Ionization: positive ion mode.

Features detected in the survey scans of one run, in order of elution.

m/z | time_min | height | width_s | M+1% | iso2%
184.989 | 10.25 | 2.1e1 | 4 | - | -
354.272 | 10.25 | 1.2e1 | 4 | - | -
113.019 | 10.25 | 1.2e1 | 3 | - | -
178.993 | 10.25 | 6.1e0 | 5 | - | -
694.394 | 10.27 | 2.6e1 | 4 | - | -
184.981 | 10.27 | 1.8e1 | 5 | - | -
141.000 | 10.27 | 1.5e1 | 7 | - | -
381.249 | 10.27 | 6.1e0 | 2 | - | -
135.113 | 10.27 | 5.1e0 | 6 | - | -
101.503 | 10.27 | 4.1e0 | 4 | - | -
128.953 | 10.28 | 4.2e1 | 45 | - | -
476.283 | 10.28 | 3.6e1 | 9 | - | -
111.520 | 10.28 | 2.1e1 | 35 | - | -
111.979 | 10.28 | 1.8e1 | 3 | - | -
142.993 | 10.28 | 5.1e0 | 7 | - | -
100.965 | 10.28 | 4.1e0 | 3 | - | -
102.128 | 10.29 | 6.1e0 | 4 | - | -
186.964 | 10.31 | 4.3e1 | 4 | - | -
169.978 | 10.31 | 1.3e1 | 7 | - | -
137.963 | 10.31 | 4.2e0 | 5 | - | -
111.987 | 10.33 | 1.8e1 | 3 | - | -
114.077 | 10.33 | 6.1e0 | 5 | - | -
101.506 | 10.33 | 5.1e0 | 8 | - | -
141.960 | 10.34 | 4.1e1 | 9 | - | -
677.364 | 10.34 | 6.1e0 | 4 | - | -
108.962 | 10.34 | 4.1e0 | 6 | - | -
185.984 | 10.34 | 3.0e0 | 4 | - | -
139.989 | 10.36 | 2.3e1 | 6 | - | -
111.983 | 10.37 | 1.7e1 | 4 | - | -
127.973 | 10.37 | 4.1e0 | 5 | - | -
186.961 | 10.38 | 4.0e1 | 5 | - | -
158.002 | 10.38 | 1.6e1 | 10 | - | -
139.020 | 10.38 | 3.0e0 | 3 | - | -
112.961 | 10.38 | 1.7e1 | 3 | - | -
381.259 | 10.39 | 9.1e0 | 3 | - | -
282.906 | 10.39 | 3.0e0 | 4 | - | -
115.969 | 10.40 | 2.2e1 | 10 | - | -
147.940 | 10.40 | 5.1e0 | 4 | - | -
101.007 | 10.40 | 4.1e0 | 3 | - | -
497.308 | 10.42 | 2.5e1 | 7 | - | -
678.371 | 10.42 | 7.1e0 | 5 | - | -
130.971 | 10.43 | 4.0e1 | 4 | - | -
159.968 | 10.44 | 1.4e1 | 4 | - | -
245.866 | 10.44 | 4.1e0 | 5 | - | -
100.014 | 10.44 | 1.2e1 | 6 | - | -
695.403 | 10.45 | 3.6e1 | 3 | - | -
112.956 | 10.46 | 1.3e1 | 4 | - | -
182.190 | 10.46 | 8.1e0 | 3 | - | -
335.258 | 10.47 | 3.4e1 | 6 | - | -
595.281 | 10.47 | 1.5e1 | 4 | - | -
700.371 | 10.48 | 3.3e1 | 4 | - | -
515.332 | 10.48 | 2.2e1 | 5 | - | -
293.218 | 10.48 | 8.1e0 | 3 | - | -
109.515 | 10.48 | 3.0e0 | 6 | - | -
733.287 | 10.49 | 1.2e1 | 4 | - | -
479.288 | 10.49 | 4.1e0 | 4 | - | -
677.370 | 10.49 | 1.2e1 | 4 | - | -
731.297 | 10.50 | 4.0e1 | 8 | - | -
367.651 | 10.50 | 1.5e1 | 3 | - | -
498.307 | 10.50 | 1.2e1 | 9 | - | -
140.992 | 10.52 | 1.1e1 | 4 | - | -
124.958 | 10.52 | 5.1e0 | 6 | - | -
130.967 | 10.53 | 3.4e1 | 12 | - | -
154.993 | 10.53 | 1.8e1 | 8 | - | -
113.013 | 10.53 | 1.1e1 | 4 | - | -
732.277 | 10.53 | 1.0e1 | 3 | - | -
101.074 | 10.54 | 1.0e1 | 7 | - | -
125.961 | 10.54 | 3.0e0 | 5 | - | -
143.959 | 10.55 | 1.9e1 | 7 | - | -
659.379 | 10.55 | 1.4e1 | 6 | - | -
100.013 | 10.55 | 9.1e0 | 16 | - | -
677.381 | 10.55 | 7.3e0 | 5 | - | -
412.211 | 10.55 | 7.1e0 | 4 | - | -
577.267 | 10.55 | 5.1e0 | 4 | - | -
114.976 | 10.55 | 5.1e0 | 5 | - | -
110.519 | 10.55 | 4.9e0 | 8 | - | -
163.987 | 10.55 | 3.0e0 | 4 | - | -
450.483 | 10.55 | 3.0e0 | 4 | - | -
138.993 | 10.56 | 4.1e0 | 3 | - | -
241.882 | 10.57 | 1.4e1 | 4 | - | -
117.957 | 10.57 | 8.3e0 | 4 | - | -
700.358 | 10.58 | 1.6e1 | 2 | - | -
111.981 | 10.58 | 1.4e1 | 8 | - | -
277.632 | 10.58 | 3.0e0 | 4 | - | -
111.522 | 10.59 | 2.2e1 | 6 | - | -
113.018 | 10.59 | 1.2e1 | 2 | - | -
140.955 | 10.59 | 9.1e0 | 2 | - | -
171.996 | 10.60 | 1.1e1 | 6 | - | -
102.136 | 10.60 | 7.1e0 | 4 | - | -
101.511 | 10.60 | 7.1e0 | 5 | - | -
129.960 | 10.61 | 3.1e0 | 3 | - | -
333.142 | 10.62 | 3.0e0 | 4 | - | -
139.989 | 10.64 | 2.6e1 | 10 | - | -
241.889 | 10.64 | 2.2e1 | 4 | - | -
154.989 | 10.64 | 2.1e1 | 7 | - | -
242.889 | 10.65 | 7.1e0 | 4 | - | -
102.127 | 10.65 | 7.1e0 | 7 | - | -
112.515 | 10.66 | 1.5e1 | 4 | - | -
169.976 | 10.66 | 1.3e1 | 5 | - | -
101.504 | 10.66 | 6.1e0 | 4 | - | -
